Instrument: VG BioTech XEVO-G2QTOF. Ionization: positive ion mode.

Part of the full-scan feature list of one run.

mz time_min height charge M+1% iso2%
288.961 0.76 5.1e2 - - -
355.937 0.76 3.8e2 - - -
452.884 0.76 3.1e2 - - -
497.913 0.76 5.6e2 - - -
140.962 0.76 4.9e2 - - -
450.902 0.76 6.7e2 - - -
498.914 0.76 6.5e2 - - -
107.001 0.76 6.5e2 - - -
185.958 0.76 5.8e2 - - -
158.012 0.76 5.8e2 - - -
298.938 0.76 5.4e2 - - -
613.900 0.76 4.8e2 - - -
160.992 0.76 3.8e2 - - -
468.920 0.76 3.8e2 - - -
220.975 0.76 3.9e2 - - -
411.932 0.77 6.7e2 - - -
265.016 0.77 5.8e2 - - -
582.888 0.77 5.6e2 - - -
585.898 0.77 3.5e2 - - -
288.953 0.77 3.4e2 - - -
94.546 0.77 3.2e2 - - -
309.978 0.77 3.0e2 - - -
498.905 0.77 7.2e2 - - -
643.875 0.77 4.5e2 - - -
315.959 0.77 4.0e2 - - -
106.007 0.77 3.2e2 - - -
470.908 0.77 3.0e2 - - -
414.868 0.77 3.0e2 - - -
204.968 0.77 5.3e2 - - -
584.909 0.77 3.1e2 - - -
227.981 0.77 3.1e2 - - -
386.921 0.77 4.4e2 - - -
453.903 0.77 3.0e2 - - -
641.904 0.78 5.2e2 - - -
228.970 0.78 3.6e2 - - -
643.893 0.78 3.3e2 - - -
452.909 0.78 3.3e2 - - -
315.955 0.78 3.1e2 - - -
141.961 0.78 3.0e2 - - -
499.908 0.78 2.9e2 - - -
